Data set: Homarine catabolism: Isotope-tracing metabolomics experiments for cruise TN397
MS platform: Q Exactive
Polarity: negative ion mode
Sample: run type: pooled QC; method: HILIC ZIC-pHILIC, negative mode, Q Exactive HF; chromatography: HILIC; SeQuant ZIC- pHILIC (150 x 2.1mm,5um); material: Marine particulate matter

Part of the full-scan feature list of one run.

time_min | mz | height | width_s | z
17.36 | 79.029 | 5.3e4 | 12 | -
17.36 | 184.062 | 4.9e4 | 8 | -
17.36 | 188.057 | 4.4e4 | 10 | -
17.36 | 193.073 | 4.2e4 | 5 | -
17.36 | 179.057 | 4.1e4 | 17 | -
17.38 | 124.051 | 2.4e5 | 15 | -
17.38 | 140.046 | 7.1e4 | 13 | -
17.38 | 110.024 | 6.3e4 | 18 | -
17.38 | 96.019 | 4.4e4 | 20 | -
17.38 | 85.040 | 3.9e4 | 7 | -
17.40 | 133.051 | 2.2e5 | 7 | -
17.40 | 175.062 | 1.6e5 | 21 | -
17.40 | 149.046 | 1.6e5 | 10 | -
17.40 | 144.056 | 9.4e4 | 18 | -
17.40 | 161.046 | 8.7e4 | 16 | -
17.40 | 228.070 | 5.7e4 | 60 | -
17.40 | 126.030 | 4.2e4 | 15 | -
17.41 | 86.024 | 3.1e5 | 16 | -
17.41 | 61.001 | 2.5e5 | 5 | -
17.41 | 123.055 | 2.5e5 | 17 | -
17.41 | 111.019 | 1.5e5 | 24 | -
17.41 | 96.008 | 9.8e4 | 16 | -
17.41 | 61.004 | 8.1e4 | 26 | -
17.41 | 94.029 | 8.1e4 | 25 | -
17.41 | 108.056 | 7.8e4 | 14 | -
17.41 | 127.050 | 7.0e4 | 13 | -
17.41 | 94.040 | 4.1e4 | 6 | -
17.43 | 100.039 | 8.4e4 | 23 | -
17.43 | 107.037 | 5.6e4 | 21 | -
17.44 | 134.894 | 2.3e5 | 15 | -
17.44 | 156.942 | 1.0e5 | 52 | -
17.44 | 152.046 | 9.7e4 | 18 | -
17.44 | 73.016 | 9.2e4 | 19 | -
17.44 | 72.008 | 8.4e4 | 18 | -
17.44 | 78.918 | 7.1e4 | 35 | -
17.44 | 166.061 | 6.3e4 | 23 | -
17.44 | 142.040 | 5.2e4 | 14 | -
17.44 | 164.082 | 4.7e4 | 18 | -
17.46 | 194.905 | 1.3e5 | 15 | -
17.46 | 61.027 | 9.3e4 | 29 | -
17.46 | 114.019 | 9.2e4 | 30 | -
17.46 | 100.003 | 5.8e4 | 28 | -
17.46 | 99.925 | 5.0e4 | 18 | -
17.46 | 103.039 | 4.2e4 | 38 | -
17.47 | 136.891 | 7.4e4 | 9 | -
17.47 | 180.957 | 5.8e4 | 32 | -
17.49 | 114.933 | 8.4e4 | 8 | -
17.50 | 117.928 | 1.4e5 | 16 | -
17.50 | 283.630 | 4.0e4 | 88 | -
17.54 | 120.056 | 4.0e5 | 18 | -
17.54 | 105.045 | 3.2e5 | 18 | -
17.54 | 133.051 | 2.0e5 | 11 | -
17.54 | 119.024 | 1.1e5 | 19 | -
17.54 | 89.013 | 1.0e5 | 12 | -
17.54 | 191.093 | 6.1e4 | 7 | -
17.54 | 133.059 | 5.5e4 | 13 | -
17.54 | 112.039 | 5.4e4 | 34 | -
17.54 | 174.067 | 5.3e4 | 23 | -
17.54 | 61.043 | 4.6e4 | 9 | -
17.54 | 118.926 | 4.3e4 | 8 | -
17.55 | 131.035 | 3.5e5 | 20 | -
17.55 | 130.040 | 2.7e5 | 21 | -
17.55 | 118.040 | 2.5e5 | 20 | -
17.55 | 157.051 | 2.2e5 | 21 | -
17.55 | 146.071 | 1.1e5 | 6 | -
17.55 | 172.062 | 9.2e4 | 23 | -
17.55 | 173.046 | 7.3e4 | 9 | -
17.55 | 216.089 | 4.8e4 | 19 | -
17.55 | 95.060 | 4.6e4 | 5 | -
17.55 | 143.070 | 4.3e4 | 8 | -
17.57 | 140.965 | 1.3e5 | 167 | -
17.57 | 124.016 | 4.0e4 | 7 | -
17.58 | 227.058 | 4.1e4 | 12 | -
17.60 | 123.055 | 1.6e5 | 10 | -
17.60 | 97.040 | 1.6e5 | 24 | -
17.60 | 96.056 | 1.1e5 | 25 | -
17.60 | 116.034 | 4.4e4 | 37 | -
17.60 | 158.046 | 4.4e4 | 9 | -
17.61 | 61.009 | 5.5e4 | 15 | -
17.61 | 256.947 | 4.9e4 | 33 | -
17.61 | 88.987 | 4.5e4 | 42 | -
17.61 | 237.124 | 4.1e4 | 48 | -
17.63 | 61.037 | 7.6e4 | 8 | -
17.64 | 61.001 | 3.7e5 | 7 | -
17.66 | 91.029 | 4.2e5 | 11 | -
17.66 | 112.936 | 1.6e5 | 10 | -
17.66 | 95.024 | 1.4e5 | 16 | -
17.66 | 238.949 | 4.1e4 | 15 | -
17.71 | 215.009 | 4.7e4 | 14 | -
17.79 | 133.984 | 9.5e4 | 106 | -
17.80 | 145.051 | 1.9e5 | 7 | -
17.80 | 187.062 | 4.4e4 | 8 | -
17.80 | 160.051 | 4.1e4 | 5 | -
17.83 | 150.066 | 1.2e5 | 7 | -
17.83 | 211.912 | 6.0e4 | 37 | -
17.83 | 149.046 | 5.4e4 | 6 | -
17.88 | 74.024 | 2.1e5 | 9 | -
17.88 | 61.036 | 8.8e4 | 9 | -
17.96 | 214.933 | 4.9e4 | 49 | -
17.96 | 93.020 | 4.6e4 | 6 | -
17.97 | 61.027 | 8.1e4 | 55 | -
17.97 | 207.953 | 4.4e4 | 16 | -
17.99 | 107.035 | 3.3e5 | 8 | -
17.99 | 210.059 | 9.8e4 | 22 | -
18.01 | 92.959 | 4.9e4 | 42 | -
18.01 | 144.975 | 4.2e4 | 36 | -
18.02 | 227.057 | 4.5e4 | 13 | -
18.04 | 61.001 | 3.6e5 | 12 | -
18.04 | 214.080 | 1.1e5 | 45 | -
18.07 | 92.024 | 2.5e5 | 20 | -
18.07 | 122.035 | 2.0e5 | 4 | -
18.07 | 65.997 | 9.8e4 | 6 | -
18.07 | 69.008 | 8.8e4 | 14 | -
18.07 | 125.035 | 6.9e4 | 13 | -
18.07 | 149.046 | 6.0e4 | 18 | -
18.09 | 91.029 | 3.6e5 | 27 | -
18.09 | 82.029 | 2.0e5 | 19 | -
18.09 | 145.051 | 2.0e5 | 14 | -
18.09 | 95.024 | 1.7e5 | 20 | -
18.09 | 163.062 | 1.4e5 | 10 | -
18.09 | 112.039 | 4.1e4 | 17 | -
18.09 | 98.035 | 3.9e4 | 4 | -
18.10 | 61.004 | 6.0e4 | 28 | -
18.10 | 120.019 | 4.3e4 | 13 | -
18.10 | 139.050 | 4.3e4 | 7 | -
18.10 | 189.078 | 4.3e4 | 22 | -
18.13 | 132.056 | 3.2e5 | 10 | -
18.13 | 105.045 | 1.7e5 | 7 | -
18.13 | 118.040 | 1.4e5 | 13 | -
18.13 | 120.056 | 1.3e5 | 19 | -
18.13 | 157.051 | 9.3e4 | 12 | -
18.13 | 162.067 | 8.3e4 | 7 | -
18.13 | 171.067 | 8.1e4 | 10 | -
18.13 | 89.013 | 6.0e4 | 6 | -
18.13 | 186.078 | 5.9e4 | 8 | -
18.13 | 272.924 | 5.9e4 | 38 | -
18.13 | 164.046 | 4.2e4 | 10 | -
18.15 | 81.045 | 1.5e5 | 27 | -
18.15 | 68.024 | 4.8e4 | 15 | -
18.16 | 66.008 | 1.7e5 | 14 | -
18.16 | 110.035 | 1.5e5 | 13 | -
18.16 | 138.066 | 7.5e4 | 20 | -
18.16 | 84.019 | 6.1e4 | 22 | -
18.16 | 177.078 | 4.6e4 | 19 | -
18.16 | 119.024 | 4.1e4 | 12 | -
18.21 | 192.972 | 6.6e4 | 5 | -
18.23 | 72.992 | 5.0e4 | 49 | -
18.23 | 227.058 | 4.0e4 | 7 | -
18.29 | 61.036 | 9.3e4 | 13 | -
18.30 | 61.018 | 2.9e5 | 12 | -
18.32 | 90.009 | 1.1e5 | 10 | -
18.32 | 213.074 | 1.0e5 | 9 | -
18.32 | 138.030 | 4.5e4 | 7 | -
18.35 | 256.947 | 4.4e4 | 39 | -
18.37 | 92.959 | 4.2e4 | 9 | -
18.40 | 208.950 | 4.4e4 | 50 | -
18.40 | 207.953 | 4.0e4 | 16 | -
18.41 | 107.035 | 4.0e5 | 4 | -
18.41 | 132.056 | 2.3e5 | 4 | -
18.41 | 136.051 | 1.7e5 | 4 | -
18.41 | 148.051 | 1.4e5 | 4 | -
18.41 | 163.062 | 1.2e5 | 4 | -
18.41 | 122.035 | 1.2e5 | 5 | -
18.41 | 110.035 | 1.1e5 | 5 | -
18.41 | 125.035 | 8.0e4 | 8 | -
18.48 | 116.927 | 3.6e5 | 61 | -
18.52 | 228.070 | 5.2e4 | 70 | -
18.56 | 199.170 | 4.3e4 | 39 | -
18.57 | 61.969 | 5.1e4 | 6 | -
18.59 | 211.912 | 5.7e4 | 8 | -
18.63 | 81.045 | 7.3e4 | 6 | -
18.65 | 107.035 | 2.1e5 | 5 | -
18.65 | 92.024 | 1.7e5 | 6 | -
18.65 | 136.051 | 9.8e4 | 6 | -
18.65 | 130.040 | 8.1e4 | 5 | -
18.65 | 150.066 | 5.9e4 | 13 | -
18.65 | 157.051 | 4.3e4 | 6 | -
18.67 | 214.081 | 1.1e5 | 47 | -
18.67 | 61.004 | 8.0e4 | 16 | -
18.74 | 61.027 | 7.2e4 | 12 | -
18.78 | 61.017 | 3.5e5 | 7 | -
18.79 | 260.861 | 5.2e4 | 12 | -
18.79 | 300.854 | 4.4e4 | 12 | -
18.81 | 158.925 | 4.3e5 | 11 | -
18.81 | 276.839 | 4.8e4 | 6 | -
18.82 | 78.958 | 1.5e5 | 12 | -
18.82 | 61.037 | 5.7e4 | 7 | -
18.84 | 318.914 | 3.9e4 | 9 | -
18.85 | 260.874 | 4.8e4 | 16 | -
18.87 | 146.920 | 6.8e4 | 8 | -
18.89 | 138.931 | 1.0e5 | 12 | -
18.89 | 61.004 | 7.3e4 | 27 | -
18.90 | 61.027 | 7.3e4 | 33 | -
18.92 | 61.005 | 5.3e4 | 8 | -
18.92 | 125.035 | 4.4e4 | 12 | -
18.93 | 96.056 | 4.3e4 | 4 | -
18.95 | 132.056 | 3.0e5 | 4 | -
18.95 | 145.051 | 2.1e5 | 4 | -
18.95 | 134.035 | 1.6e5 | 5 | -
18.95 | 90.009 | 1.5e5 | 6 | -
18.95 | 122.035 | 1.5e5 | 4 | -
18.95 | 105.045 | 1.5e5 | 7 | -
18.95 | 148.051 | 1.4e5 | 7 | -
18.95 | 120.056 | 1.4e5 | 12 | -
18.95 | 93.008 | 1.4e5 | 4 | -
18.95 | 163.062 | 1.3e5 | 4 | -
18.95 | 130.040 | 1.3e5 | 4 | -
18.95 | 133.051 | 9.9e4 | 7 | -
18.95 | 121.051 | 9.7e4 | 6 | -
18.95 | 149.046 | 6.8e4 | 5 | -
18.95 | 121.040 | 6.0e4 | 5 | -
18.96 | 145.097 | 5.0e4 | 15 | -
19.01 | 180.957 | 4.7e4 | 38 | -
19.01 | 212.236 | 4.0e4 | 11 | -
19.03 | 211.912 | 6.2e4 | 12 | -
19.10 | 208.950 | 4.2e4 | 45 | -
19.17 | 61.037 | 4.9e4 | 8 | -
19.20 | 61.043 | 4.2e4 | 8 | -
19.20 | 143.070 | 3.9e4 | 24 | -
19.21 | 214.082 | 9.4e4 | 14 | -
19.21 | 122.035 | 7.7e4 | 7 | -
19.25 | 105.045 | 1.2e5 | 6 | -
19.25 | 130.040 | 1.0e5 | 5 | -
19.25 | 133.051 | 7.4e4 | 6 | -
19.25 | 175.062 | 6.7e4 | 5 | -
19.25 | 61.004 | 5.4e4 | 16 | -
19.25 | 96.008 | 4.3e4 | 10 | -
19.25 | 108.019 | 4.2e4 | 8 | -
19.26 | 132.056 | 2.6e5 | 5 | -
19.26 | 90.009 | 1.5e5 | 7 | -
19.26 | 145.051 | 1.4e5 | 7 | -
19.26 | 120.056 | 1.4e5 | 5 | -
19.26 | 93.008 | 1.2e5 | 8 | -
19.26 | 148.051 | 1.2e5 | 8 | -
19.26 | 131.035 | 1.1e5 | 7 | -
19.26 | 118.040 | 1.1e5 | 7 | -
19.26 | 163.062 | 8.9e4 | 7 | -
19.29 | 61.036 | 8.3e4 | 54 | -
19.31 | 214.933 | 5.0e4 | 53 | -
19.34 | 61.001 | 2.8e5 | 13 | -
19.35 | 144.975 | 4.0e4 | 29 | -
19.35 | 92.959 | 4.0e4 | 28 | -
19.40 | 116.927 | 2.4e5 | 10 | -
19.40 | 61.027 | 6.9e4 | 24 | -
19.42 | 112.984 | 4.0e4 | 20 | -
19.43 | 143.070 | 4.0e4 | 14 | -
19.50 | 107.024 | 6.9e4 | 8 | -
19.51 | 107.035 | 3.2e5 | 5 | -
19.51 | 132.056 | 1.8e5 | 5 | -
19.51 | 136.939 | 1.1e5 | 4 | -
19.51 | 171.067 | 4.6e4 | 8 | -
19.53 | 98.955 | 1.1e5 | 5 | -
19.54 | 136.051 | 1.3e5 | 7 | -
19.54 | 81.045 | 9.5e4 | 10 | -
19.54 | 138.066 | 6.4e4 | 5 | -
19.54 | 121.040 | 5.8e4 | 23 | -
19.54 | 108.019 | 5.1e4 | 7 | -
19.56 | 61.017 | 4.1e5 | 5 | -
19.57 | 228.070 | 4.0e4 | 16 | -
19.65 | 180.958 | 3.9e4 | 8 | -
19.67 | 61.017 | 4.3e5 | 4 | -
19.67 | 122.035 | 1.6e5 | 5 | -
19.67 | 92.049 | 1.2e5 | 21 | -
19.67 | 76.987 | 5.4e4 | 5 | -
19.67 | 68.024 | 4.9e4 | 15 | -
19.67 | 82.960 | 4.8e4 | 70 | -
19.68 | 61.115 | 2.0e5 | 42 | -
19.68 | 95.024 | 1.4e5 | 8 | -
19.72 | 227.058 | 4.0e4 | 23 | -
19.72 | 143.070 | 3.9e4 | 11 | -
19.73 | 61.002 | 2.2e5 | 6 | -
19.73 | 212.235 | 3.9e4 | 11 | -
19.75 | 173.104 | 2.5e5 | 21 | -
19.75 | 191.975 | 6.2e4 | 46 | -
19.76 | 131.035 | 2.4e5 | 10 | -
19.76 | 120.056 | 2.4e5 | 4 | -
19.76 | 105.045 | 2.4e5 | 4 | -
19.76 | 148.051 | 2.1e5 | 16 | -
19.76 | 90.009 | 2.1e5 | 7 | -
19.76 | 134.035 | 2.1e5 | 4 | -
19.76 | 121.051 | 1.8e5 | 4 | -
19.76 | 118.040 | 1.8e5 | 4 | -
19.76 | 133.051 | 1.8e5 | 10 | -
19.76 | 93.008 | 1.6e5 | 8 | -
19.76 | 157.051 | 1.6e5 | 16 | -
19.76 | 171.067 | 1.4e5 | 9 | -
19.76 | 175.062 | 1.3e5 | 15 | -
19.76 | 162.067 | 1.2e5 | 14 | -
19.76 | 61.036 | 1.0e5 | 38 | -
19.76 | 89.013 | 9.5e4 | 11 | -
19.76 | 133.040 | 8.5e4 | 14 | -
19.76 | 160.051 | 8.0e4 | 6 | -
19.76 | 146.071 | 7.9e4 | 12 | -
19.76 | 186.078 | 7.7e4 | 8 | -
19.76 | 96.056 | 7.7e4 | 23 | -
19.76 | 116.024 | 6.8e4 | 27 | -
19.76 | 190.073 | 6.2e4 | 10 | -
19.76 | 256.947 | 5.7e4 | 7 | -
19.78 | 213.074 | 1.3e5 | 5 | -
19.81 | 112.039 | 4.0e4 | 14 | -
19.82 | 61.002 | 1.2e5 | 5 | -
19.82 | 131.082 | 6.0e4 | 19 | -
19.84 | 92.024 | 3.4e5 | 12 | -
19.84 | 145.051 | 2.8e5 | 15 | -
19.84 | 136.051 | 2.8e5 | 11 | -
19.84 | 111.055 | 1.8e5 | 11 | -
19.84 | 107.024 | 1.8e5 | 8 | -
19.84 | 124.051 | 1.7e5 | 13 | -
19.84 | 130.040 | 1.2e5 | 10 | -
19.84 | 125.035 | 1.1e5 | 9 | -
19.84 | 137.035 | 9.9e4 | 11 | -
19.84 | 65.997 | 8.5e4 | 34 | -
19.84 | 147.067 | 8.0e4 | 8 | -
19.84 | 138.066 | 8.0e4 | 9 | -
19.84 | 189.078 | 6.8e4 | 15 | -
19.84 | 84.019 | 6.6e4 | 17 | -
19.84 | 123.019 | 6.3e4 | 11 | -
19.84 | 67.029 | 5.6e4 | 9 | -
19.84 | 72.992 | 5.2e4 | 25 | -
19.84 | 161.046 | 4.9e4 | 14 | -
19.84 | 144.056 | 4.4e4 | 8 | -
19.87 | 68.013 | 4.2e5 | 7 | -
19.87 | 65.013 | 3.3e5 | 25 | -
19.87 | 122.035 | 2.3e5 | 12 | -
19.87 | 82.029 | 2.2e5 | 12 | -
19.87 | 163.062 | 1.9e5 | 18 | -
19.87 | 95.024 | 1.9e5 | 15 | -
19.87 | 110.035 | 1.7e5 | 12 | -
19.87 | 66.008 | 1.5e5 | 14 | -
19.87 | 150.066 | 1.2e5 | 14 | -
19.87 | 159.067 | 1.1e5 | 8 | -
19.87 | 121.040 | 1.1e5 | 13 | -
19.87 | 149.046 | 9.7e4 | 9 | -
19.87 | 76.987 | 9.6e4 | 17 | -
19.87 | 94.029 | 8.2e4 | 6 | -
19.87 | 108.019 | 8.0e4 | 23 | -
19.87 | 69.008 | 7.4e4 | 8 | -
19.87 | 152.046 | 6.4e4 | 20 | -
19.87 | 140.046 | 5.7e4 | 14 | -
19.87 | 139.050 | 5.3e4 | 8 | -
19.87 | 107.037 | 5.0e4 | 8 | -
19.87 | 177.078 | 4.1e4 | 10 | -
19.89 | 81.045 | 1.6e5 | 25 | -
19.89 | 214.080 | 1.0e5 | 90 | -
19.89 | 61.004 | 6.9e4 | 25 | -
19.89 | 199.170 | 4.9e4 | 25 | -
19.90 | 143.107 | 1.6e5 | 193 | -
19.93 | 119.024 | 7.5e4 | 27 | -
19.95 | 228.070 | 4.7e4 | 17 | -
20.01 | 61.027 | 8.2e4 | 32 | -
20.01 | 103.039 | 4.2e4 | 15 | -
20.04 | 137.940 | 1.3e5 | 176 | -
20.04 | 143.070 | 4.4e4 | 60 | -
20.06 | 61.036 | 6.6e4 | 11 | -
20.08 | 61.998 | 8.3e4 | 17 | -
20.11 | 61.001 | 3.3e5 | 12 | -
20.12 | 61.017 | 4.4e5 | 8 | -
20.12 | 152.046 | 5.4e4 | 16 | -
20.15 | 61.027 | 8.3e4 | 26 | -
20.15 | 61.969 | 4.2e4 | 12 | -
20.15 | 159.011 | 4.1e4 | 13 | -
20.18 | 61.036 | 1.1e5 | 11 | -
20.22 | 211.912 | 6.9e4 | 12 | -
20.25 | 107.035 | 3.3e5 | 11 | -
20.25 | 120.019 | 4.1e4 | 7 | -
20.25 | 112.039 | 4.0e4 | 10 | -
20.29 | 69.008 | 4.9e4 | 10 | -
20.29 | 228.070 | 4.9e4 | 69 | -
20.33 | 214.933 | 4.3e4 | 28 | -
20.36 | 61.037 | 6.3e4 | 5 | -
20.37 | 87.044 | 2.8e5 | 185 | -
20.37 | 61.036 | 8.6e4 | 13 | -
20.42 | 227.058 | 4.0e4 | 11 | -
20.44 | 61.004 | 8.6e4 | 18 | -
20.47 | 124.051 | 9.0e4 | 10 | -
20.47 | 212.236 | 4.5e4 | 14 | -
20.48 | 107.035 | 4.0e5 | 5 | -
20.48 | 122.035 | 1.7e5 | 4 | -
20.48 | 145.051 | 1.3e5 | 5 | -
20.48 | 93.008 | 1.2e5 | 5 | -
20.48 | 130.040 | 9.7e4 | 5 | -
20.48 | 150.066 | 8.2e4 | 7 | -
20.48 | 117.091 | 4.2e4 | 56 | -
20.48 | 138.066 | 4.1e4 | 15 | -
20.50 | 172.976 | 9.7e4 | 214 | -
20.50 | 211.912 | 6.9e4 | 10 | -
20.55 | 61.026 | 4.9e4 | 6 | -
20.56 | 61.036 | 6.4e4 | 10 | -
20.61 | 237.124 | 4.1e4 | 8 | -
20.62 | 107.024 | 1.6e5 | 5 | -
20.62 | 131.035 | 1.5e5 | 9 | -
20.62 | 122.035 | 1.3e5 | 4 | -
20.62 | 162.067 | 5.6e4 | 14 | -
20.64 | 144.975 | 4.3e4 | 45 | -
20.67 | 122.035 | 1.1e5 | 8 | -
20.67 | 61.027 | 7.2e4 | 10 | -
20.67 | 84.019 | 4.1e4 | 21 | -
20.78 | 61.036 | 6.0e4 | 12 | -
20.78 | 199.170 | 4.3e4 | 57 | -
20.81 | 101.034 | 7.0e4 | 68 | -
